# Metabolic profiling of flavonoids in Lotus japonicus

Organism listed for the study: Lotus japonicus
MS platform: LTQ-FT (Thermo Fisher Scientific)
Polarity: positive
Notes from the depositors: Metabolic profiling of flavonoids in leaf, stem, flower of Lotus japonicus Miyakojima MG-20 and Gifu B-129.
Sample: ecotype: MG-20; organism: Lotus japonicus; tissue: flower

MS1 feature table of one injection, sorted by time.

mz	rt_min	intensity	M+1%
261.1319	42.28	4.4e4	-
438.0728	42.28	3.0e4	42
441.0812	42.29	1.5e5	21
854.2193	42.29	3.5e4	44
1027.3778	42.31	2.5e4	73
305.1583	42.34	3.5e4	-
753.3218	42.35	4.3e4	34
295.2694	42.35	2.9e4	-
252.2180	42.37	5.2e4	-
483.2247	42.37	3.3e4	26
553.2883	42.39	3.0e4	-
593.2834	42.40	9.3e4	26
633.2763	42.40	5.7e4	23
628.3208	42.40	3.4e4	25
267.2370	42.40	3.3e4	-
1121.5824	42.43	3.7e4	63
261.1323	42.45	4.1e4	-
252.2179	42.48	5.1e4	-
377.0432	42.51	1.0e5	-
261.1324	42.52	3.5e4	-
250.2104	42.59	5.4e4	-
459.2245	42.59	2.9e4	-
272.1924	42.60	9.2e4	-
888.3276	42.63	3.0e4	-
859.3434	42.71	3.9e4	46
436.2925	42.73	2.8e4	-
401.2551	42.74	9.5e4	21
1121.5832	42.74	4.7e4	58
305.1583	42.74	3.1e4	-
267.2370	42.76	3.2e4	-
646.2887	42.77	4.7e4	67
252.2179	42.79	1.3e5	-
886.3674	42.79	4.7e4	48
463.3163	42.83	3.1e4	23
980.4333	42.87	3.6e4	-
271.1854	42.88	3.4e4	-
272.1924	42.91	8.7e4	-
267.2370	42.93	3.2e4	-
967.3508	43.01	7.7e4	46
250.2104	43.02	5.2e4	-
305.1583	43.02	3.4e4	-
688.2459	43.02	3.0e4	43
479.1910	43.08	4.8e4	24
474.2356	43.10	3.7e4	28
545.2985	43.10	3.5e4	-
376.0340	43.10	3.4e4	-
585.2911	43.10	3.2e4	33
804.3910	43.11	3.5e4	42
787.3639	43.13	1.5e5	38
1107.5665	43.13	4.7e4	62
284.2079	43.13	2.4e4	-
809.3460	43.15	4.3e4	43
378.0309	43.16	3.0e4	-
580.3357	43.18	7.1e4	28
261.1319	43.18	3.8e4	-
743.3738	43.18	3.4e4	35
449.1098	43.21	7.2e4	24
777.2646	43.21	2.7e4	36
295.2684	43.22	3.6e4	-
271.1855	43.29	3.5e4	-
858.2865	43.30	3.8e4	44
491.2873	43.35	4.9e4	26
272.1924	43.41	9.8e4	-
596.0774	43.46	3.1e4	-
985.2679	43.47	9.6e4	44
1007.2503	43.47	6.3e4	54
481.2068	43.47	5.9e4	18
1002.2948	43.47	4.2e4	57
588.0829	43.47	3.1e4	-
1101.4161	43.47	2.8e4	65
823.2133	43.47	2.7e4	56
601.0564	43.47	2.3e4	-
951.3562	43.49	2.5e4	-
1091.5712	43.50	5.5e4	59
476.2514	43.50	3.7e4	-
977.2392	43.52	3.0e4	55
285.1708	43.54	7.2e4	-
955.2575	43.54	5.4e4	54
979.3491	43.54	4.3e4	51
974.3936	43.54	3.6e4	45
436.2925	43.55	3.0e4	-
957.3672	43.55	2.8e4	48
441.2480	43.55	2.4e4	-
465.2264	43.56	5.5e4	-
419.2660	43.56	5.2e4	-
378.0311	43.56	3.2e4	-
487.2081	43.56	2.8e4	-
972.2838	43.56	2.7e4	46
793.2029	43.56	2.4e4	-
1073.5144	43.58	4.8e4	55
271.1855	43.58	3.3e4	-
484.2089	43.58	3.1e4	61
285.1708	43.60	1.2e5	-
946.4922	43.60	1.0e5	45
527.1491	43.60	8.2e4	-
944.3826	43.60	7.3e4	46
529.1461	43.60	5.4e4	26
679.3013	43.60	5.0e4	35
942.2731	43.60	3.7e4	44
1042.5346	43.60	2.4e4	113
